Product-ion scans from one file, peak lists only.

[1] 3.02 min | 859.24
-----
	mz 583.66 | RelativeIntensity 895
	mz 531.69 | RelativeIntensity 1000
	mz 433.18 | RelativeIntensity 875
	mz 311.85 | RelativeIntensity 793
	mz 226.05 | RelativeIntensity 771
	mz 220.24 | RelativeIntensity 990
	mz 176.13 | RelativeIntensity 978
	mz 159.04 | RelativeIntensity 911
	mz 100.11 | RelativeIntensity 710
	mz 92.09 | RelativeIntensity 686
	mz 87.47 | RelativeIntensity 882
	mz 81.81 | RelativeIntensity 757
	mz 62.86 | RelativeIntensity 753
-----

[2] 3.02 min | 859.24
-----
	mz 516.24 | RelativeIntensity 85
	mz 366.05 | RelativeIntensity 97
	mz 353.10 | RelativeIntensity 1000
	mz 352.09 | RelativeIntensity 516
	mz 351.09 | RelativeIntensity 175
	mz 337.70 | RelativeIntensity 82
	mz 304.27 | RelativeIntensity 189
	mz 199.52 | RelativeIntensity 92
	mz 169.85 | RelativeIntensity 100
	mz 162.31 | RelativeIntensity 82
	mz 116.14 | RelativeIntensity 97
	mz 112.11 | RelativeIntensity 88
-----

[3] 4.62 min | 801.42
-----
	mz 220.23 | RelativeIntensity 1000
	mz 218.09 | RelativeIntensity 558
	mz 189.22 | RelativeIntensity 515
	mz 138.97 | RelativeIntensity 527
	mz 126.16 | RelativeIntensity 500
	mz 123.22 | RelativeIntensity 562
	mz 119.97 | RelativeIntensity 540
	mz 106.88 | RelativeIntensity 503
	mz 95.23 | RelativeIntensity 465
	mz 80.73 | RelativeIntensity 463
	mz 69.93 | RelativeIntensity 542
	mz 69.11 | RelativeIntensity 484
	mz 68.20 | RelativeIntensity 519
-----

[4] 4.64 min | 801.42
-----
	mz 747.70 | RelativeIntensity 889
	mz 389.80 | RelativeIntensity 1000
	mz 175.61 | RelativeIntensity 826
	mz 75.42 | RelativeIntensity 825
	mz 69.36 | RelativeIntensity 883
	mz 62.04 | RelativeIntensity 939
	mz 56.61 | RelativeIntensity 835
-----

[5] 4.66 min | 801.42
-----
	mz 731.18 | RelativeIntensity 76
	mz 623.14 | RelativeIntensity 91
	mz 603.39 | RelativeIntensity 1000
	mz 475.17 | RelativeIntensity 96
	mz 396.10 | RelativeIntensity 94
	mz 220.24 | RelativeIntensity 152
	mz 121.76 | RelativeIntensity 81
	mz 92.22 | RelativeIntensity 78
	mz 83.16 | RelativeIntensity 75
	mz 78.61 | RelativeIntensity 93
	mz 75.71 | RelativeIntensity 100
	mz 73.99 | RelativeIntensity 71
	mz 65.03 | RelativeIntensity 72
-----

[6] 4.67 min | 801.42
-----
	mz 509.08 | RelativeIntensity 871
	mz 439.26 | RelativeIntensity 806
	mz 395.76 | RelativeIntensity 933
	mz 344.41 | RelativeIntensity 938
	mz 344.35 | RelativeIntensity 755
	mz 338.27 | RelativeIntensity 1000
	mz 314.21 | RelativeIntensity 761
	mz 220.25 | RelativeIntensity 957
	mz 218.18 | RelativeIntensity 978
	mz 149.71 | RelativeIntensity 786
	mz 131.87 | RelativeIntensity 734
	mz 106.58 | RelativeIntensity 922
	mz 63.70 | RelativeIntensity 811
-----

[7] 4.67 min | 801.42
-----
	mz 603.39 | RelativeIntensity 1000
	mz 465.58 | RelativeIntensity 41
	mz 408.98 | RelativeIntensity 37
	mz 349.92 | RelativeIntensity 54
	mz 304.30 | RelativeIntensity 77
	mz 288.99 | RelativeIntensity 39
	mz 264.67 | RelativeIntensity 43
	mz 139.60 | RelativeIntensity 38
	mz 94.42 | RelativeIntensity 39
	mz 87.89 | RelativeIntensity 35
	mz 72.53 | RelativeIntensity 38
	mz 67.04 | RelativeIntensity 40
	mz 65.16 | RelativeIntensity 39
	mz 61.93 | RelativeIntensity 40
-----

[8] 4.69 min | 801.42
-----
	mz 603.39 | RelativeIntensity 1000
	mz 220.23 | RelativeIntensity 194
	mz 127.64 | RelativeIntensity 120
	mz 103.01 | RelativeIntensity 151
	mz 63.41 | RelativeIntensity 114
	mz 58.62 | RelativeIntensity 135
	mz 57.80 | RelativeIntensity 129
-----

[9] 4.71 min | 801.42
-----
	mz 603.39 | RelativeIntensity 1000
	mz 535.33 | RelativeIntensity 464
	mz 488.36 | RelativeIntensity 484
	mz 427.35 | RelativeIntensity 473
	mz 308.10 | RelativeIntensity 468
	mz 225.58 | RelativeIntensity 483
	mz 220.23 | RelativeIntensity 515
	mz 131.17 | RelativeIntensity 482
	mz 86.83 | RelativeIntensity 464
	mz 79.57 | RelativeIntensity 538
	mz 77.02 | RelativeIntensity 768
	mz 64.95 | RelativeIntensity 476
	mz 56.64 | RelativeIntensity 495
-----

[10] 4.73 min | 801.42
-----
	mz 318.80 | RelativeIntensity 528
	mz 220.24 | RelativeIntensity 1000
	mz 127.39 | RelativeIntensity 502
	mz 120.46 | RelativeIntensity 555
	mz 100.71 | RelativeIntensity 464
	mz 95.15 | RelativeIntensity 466
	mz 88.08 | RelativeIntensity 616
	mz 83.80 | RelativeIntensity 459
	mz 61.80 | RelativeIntensity 657
	mz 61.58 | RelativeIntensity 495
-----

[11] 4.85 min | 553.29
-----
	mz 517.32 | RelativeIntensity 1000
	mz 393.15 | RelativeIntensity 86
	mz 340.04 | RelativeIntensity 91
	mz 304.30 | RelativeIntensity 93
	mz 215.20 | RelativeIntensity 195
	mz 215.17 | RelativeIntensity 505
	mz 180.68 | RelativeIntensity 78
	mz 90.44 | RelativeIntensity 74
	mz 90.25 | RelativeIntensity 74
	mz 77.83 | RelativeIntensity 74
	mz 74.89 | RelativeIntensity 75
	mz 54.06 | RelativeIntensity 77
-----

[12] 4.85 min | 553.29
-----
	mz 517.32 | RelativeIntensity 1000
	mz 414.00 | RelativeIntensity 249
	mz 232.22 | RelativeIntensity 249
	mz 220.23 | RelativeIntensity 307
	mz 114.59 | RelativeIntensity 252
	mz 83.10 | RelativeIntensity 243
	mz 73.76 | RelativeIntensity 281
	mz 72.70 | RelativeIntensity 222
	mz 70.17 | RelativeIntensity 244
	mz 68.07 | RelativeIntensity 300
-----

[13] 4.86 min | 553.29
-----
	mz 517.32 | RelativeIntensity 852
	mz 411.75 | RelativeIntensity 130
	mz 320.67 | RelativeIntensity 127
	mz 216.73 | RelativeIntensity 141
	mz 215.21 | RelativeIntensity 133
	mz 215.19 | RelativeIntensity 1000
	mz 210.31 | RelativeIntensity 127
	mz 90.22 | RelativeIntensity 121
	mz 82.19 | RelativeIntensity 134
	mz 80.26 | RelativeIntensity 145
	mz 78.66 | RelativeIntensity 140
	mz 74.75 | RelativeIntensity 136
	mz 70.84 | RelativeIntensity 118
	mz 54.43 | RelativeIntensity 121
-----

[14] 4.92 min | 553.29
-----
	mz 517.32 | RelativeIntensity 1000
	mz 375.74 | RelativeIntensity 171
	mz 244.91 | RelativeIntensity 166
	mz 220.25 | RelativeIntensity 244
	mz 156.36 | RelativeIntensity 167
	mz 152.33 | RelativeIntensity 175
	mz 73.42 | RelativeIntensity 180
	mz 71.95 | RelativeIntensity 164
	mz 66.99 | RelativeIntensity 146
	mz 54.20 | RelativeIntensity 163
	mz 51.28 | RelativeIntensity 124
	mz 51.14 | RelativeIntensity 154
-----

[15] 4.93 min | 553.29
-----
	mz 517.32 | RelativeIntensity 865
	mz 215.21 | RelativeIntensity 182
	mz 215.19 | RelativeIntensity 1000
	mz 215.16 | RelativeIntensity 140
	mz 211.78 | RelativeIntensity 133
	mz 144.19 | RelativeIntensity 139
	mz 89.62 | RelativeIntensity 122
	mz 82.17 | RelativeIntensity 126
	mz 80.90 | RelativeIntensity 121
	mz 77.31 | RelativeIntensity 121
	mz 65.78 | RelativeIntensity 120
	mz 51.11 | RelativeIntensity 107
-----

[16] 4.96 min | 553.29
-----
	mz 318.22 | RelativeIntensity 966
	mz 284.72 | RelativeIntensity 898
	mz 222.59 | RelativeIntensity 925
	mz 220.24 | RelativeIntensity 1000
	mz 159.46 | RelativeIntensity 763
	mz 152.05 | RelativeIntensity 669
	mz 133.61 | RelativeIntensity 684
	mz 118.16 | RelativeIntensity 766
	mz 114.30 | RelativeIntensity 825
	mz 58.02 | RelativeIntensity 819
	mz 52.69 | RelativeIntensity 951
	mz 50.18 | RelativeIntensity 701
-----

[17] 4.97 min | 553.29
-----
	mz 244.36 | RelativeIntensity 958
	mz 220.25 | RelativeIntensity 1000
	mz 165.04 | RelativeIntensity 742
	mz 152.61 | RelativeIntensity 720
	mz 116.72 | RelativeIntensity 769
	mz 110.88 | RelativeIntensity 671
	mz 98.94 | RelativeIntensity 808
	mz 69.11 | RelativeIntensity 618
	mz 61.15 | RelativeIntensity 695
	mz 56.41 | RelativeIntensity 661
-----

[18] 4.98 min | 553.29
-----
	mz 501.39 | RelativeIntensity 758
	mz 484.73 | RelativeIntensity 695
	mz 274.67 | RelativeIntensity 683
	mz 220.25 | RelativeIntensity 1000
	mz 212.90 | RelativeIntensity 684
	mz 183.84 | RelativeIntensity 743
	mz 115.46 | RelativeIntensity 661
-----

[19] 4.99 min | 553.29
-----
	mz 517.31 | RelativeIntensity 209
	mz 482.83 | RelativeIntensity 214
	mz 421.72 | RelativeIntensity 205
	mz 304.29 | RelativeIntensity 315
	mz 278.58 | RelativeIntensity 191
	mz 260.69 | RelativeIntensity 203
	mz 215.20 | RelativeIntensity 1000
	mz 215.18 | RelativeIntensity 913
	mz 129.27 | RelativeIntensity 210
	mz 114.42 | RelativeIntensity 202
	mz 110.08 | RelativeIntensity 208
	mz 76.23 | RelativeIntensity 171
	mz 65.23 | RelativeIntensity 189
	mz 58.32 | RelativeIntensity 199
-----

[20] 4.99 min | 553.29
-----
	mz 220.26 | RelativeIntensity 1000
	mz 123.41 | RelativeIntensity 689
	mz 109.85 | RelativeIntensity 773
	mz 90.41 | RelativeIntensity 800
	mz 61.16 | RelativeIntensity 665
	mz 55.64 | RelativeIntensity 664
	mz 53.34 | RelativeIntensity 691
-----

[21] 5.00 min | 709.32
-----
	mz 671.48 | RelativeIntensity 269
	mz 556.52 | RelativeIntensity 298
	mz 292.79 | RelativeIntensity 339
	mz 223.42 | RelativeIntensity 311
	mz 179.85 | RelativeIntensity 274
	mz 151.68 | RelativeIntensity 314
	mz 71.01 | RelativeIntensity 1000
	mz 70.59 | RelativeIntensity 282
	mz 59.01 | RelativeIntensity 531
	mz 57.54 | RelativeIntensity 254
	mz 54.05 | RelativeIntensity 282
	mz 50.39 | RelativeIntensity 301
-----

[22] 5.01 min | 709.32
-----
	mz 688.23 | RelativeIntensity 191
	mz 479.26 | RelativeIntensity 231
	mz 304.32 | RelativeIntensity 226
	mz 304.28 | RelativeIntensity 360
	mz 301.22 | RelativeIntensity 330
	mz 227.17 | RelativeIntensity 189
	mz 113.02 | RelativeIntensity 809
	mz 110.76 | RelativeIntensity 170
	mz 101.02 | RelativeIntensity 834
	mz 97.39 | RelativeIntensity 163
	mz 94.14 | RelativeIntensity 161
	mz 89.02 | RelativeIntensity 321
	mz 85.03 | RelativeIntensity 321
	mz 78.01 | RelativeIntensity 195
	mz 75.90 | RelativeIntensity 162
	mz 73.03 | RelativeIntensity 162
	mz 71.01 | RelativeIntensity 1000
	mz 59.01 | RelativeIntensity 366
	mz 56.25 | RelativeIntensity 180
-----

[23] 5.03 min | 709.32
-----
	mz 349.64 | RelativeIntensity 158
	mz 301.21 | RelativeIntensity 167
	mz 247.20 | RelativeIntensity 179
	mz 220.24 | RelativeIntensity 207
	mz 169.81 | RelativeIntensity 132
	mz 113.02 | RelativeIntensity 319
	mz 101.02 | RelativeIntensity 585
	mz 85.03 | RelativeIntensity 265
	mz 73.03 | RelativeIntensity 238
	mz 71.01 | RelativeIntensity 1000
	mz 70.33 | RelativeIntensity 137
	mz 59.01 | RelativeIntensity 667
	mz 54.62 | RelativeIntensity 131
-----

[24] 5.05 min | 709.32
-----
	mz 419.71 | RelativeIntensity 219
	mz 340.22 | RelativeIntensity 234
	mz 277.38 | RelativeIntensity 261
	mz 199.51 | RelativeIntensity 207
	mz 113.02 | RelativeIntensity 518
	mz 108.37 | RelativeIntensity 192
	mz 101.02 | RelativeIntensity 493
	mz 85.03 | RelativeIntensity 382
	mz 79.04 | RelativeIntensity 207
	mz 71.01 | RelativeIntensity 1000
	mz 69.55 | RelativeIntensity 197
	mz 59.01 | RelativeIntensity 786
	mz 56.52 | RelativeIntensity 196
-----

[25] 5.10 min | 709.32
-----
	mz 345.29 | RelativeIntensity 619
	mz 316.04 | RelativeIntensity 600
	mz 304.30 | RelativeIntensity 849
	mz 304.27 | RelativeIntensity 871
	mz 296.34 | RelativeIntensity 601
	mz 154.66 | RelativeIntensity 545
	mz 101.02 | RelativeIntensity 731
	mz 71.01 | RelativeIntensity 1000
	mz 62.16 | RelativeIntensity 562
	mz 53.55 | RelativeIntensity 575
	mz 53.09 | RelativeIntensity 648
	mz 52.44 | RelativeIntensity 566
-----

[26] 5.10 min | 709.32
-----
	mz 302.79 | RelativeIntensity 621
	mz 250.31 | RelativeIntensity 634
	mz 230.62 | RelativeIntensity 572
	mz 229.64 | RelativeIntensity 553
	mz 220.24 | RelativeIntensity 1000
	mz 211.78 | RelativeIntensity 594
	mz 201.03 | RelativeIntensity 667
	mz 138.85 | RelativeIntensity 666
	mz 94.84 | RelativeIntensity 574
	mz 80.49 | RelativeIntensity 571
	mz 61.27 | RelativeIntensity 572
	mz 59.04 | RelativeIntensity 613
	mz 58.65 | RelativeIntensity 602
	mz 57.85 | RelativeIntensity 555
-----

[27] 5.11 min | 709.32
-----
	mz 304.29 | RelativeIntensity 1000
	mz 147.53 | RelativeIntensity 652
	mz 127.40 | RelativeIntensity 624
	mz 119.90 | RelativeIntensity 700
	mz 90.36 | RelativeIntensity 543
	mz 88.47 | RelativeIntensity 600
	mz 56.73 | RelativeIntensity 529
-----

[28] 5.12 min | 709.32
-----
	mz 379.84 | RelativeIntensity 987
	mz 208.03 | RelativeIntensity 1000
	mz 191.84 | RelativeIntensity 986
	mz 182.66 | RelativeIntensity 944
	mz 140.43 | RelativeIntensity 831
	mz 101.33 | RelativeIntensity 935
	mz 60.46 | RelativeIntensity 835
-----

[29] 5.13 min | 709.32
-----
	mz 608.56 | RelativeIntensity 839
	mz 437.32 | RelativeIntensity 769
	mz 324.86 | RelativeIntensity 794
	mz 284.30 | RelativeIntensity 697
	mz 220.25 | RelativeIntensity 1000
	mz 217.35 | RelativeIntensity 777
	mz 125.96 | RelativeIntensity 655
	mz 102.89 | RelativeIntensity 642
	mz 64.94 | RelativeIntensity 632
	mz 60.88 | RelativeIntensity 729
-----

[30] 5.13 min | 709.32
-----
	mz 304.28 | RelativeIntensity 1000
	mz 252.61 | RelativeIntensity 610
	mz 167.51 | RelativeIntensity 553
	mz 154.37 | RelativeIntensity 529
	mz 152.47 | RelativeIntensity 568
	mz 136.79 | RelativeIntensity 569
	mz 86.15 | RelativeIntensity 644
	mz 76.18 | RelativeIntensity 580
	mz 68.64 | RelativeIntensity 643
	mz 66.93 | RelativeIntensity 560
-----

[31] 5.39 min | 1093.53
-----
	mz 983.56 | RelativeIntensity 747
	mz 839.25 | RelativeIntensity 733
	mz 466.95 | RelativeIntensity 802
	mz 455.35 | RelativeIntensity 1000
	mz 220.25 | RelativeIntensity 874
	mz 220.22 | RelativeIntensity 975
	mz 142.49 | RelativeIntensity 843
	mz 119.76 | RelativeIntensity 729
	mz 118.56 | RelativeIntensity 625
	mz 81.19 | RelativeIntensity 878
-----

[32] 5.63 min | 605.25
-----
	mz 485.27 | RelativeIntensity 196
	mz 297.36 | RelativeIntensity 200
	mz 248.93 | RelativeIntensity 172
	mz 215.42 | RelativeIntensity 1000
	mz 215.40 | RelativeIntensity 439
	mz 172.57 | RelativeIntensity 172
	mz 148.54 | RelativeIntensity 202
	mz 107.66 | RelativeIntensity 167
	mz 91.43 | RelativeIntensity 187
	mz 69.93 | RelativeIntensity 160
	mz 61.99 | RelativeIntensity 157
	mz 50.60 | RelativeIntensity 173
-----

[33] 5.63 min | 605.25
-----
	mz 605.39 | RelativeIntensity 207
	mz 544.65 | RelativeIntensity 172
	mz 509.25 | RelativeIntensity 226
	mz 304.29 | RelativeIntensity 281
	mz 215.43 | RelativeIntensity 1000
	mz 215.40 | RelativeIntensity 547
	mz 200.97 | RelativeIntensity 219
	mz 143.41 | RelativeIntensity 187
	mz 137.66 | RelativeIntensity 173
	mz 136.03 | RelativeIntensity 188
	mz 90.95 | RelativeIntensity 147
	mz 72.15 | RelativeIntensity 211
	mz 68.39 | RelativeIntensity 165
	mz 53.27 | RelativeIntensity 168
-----
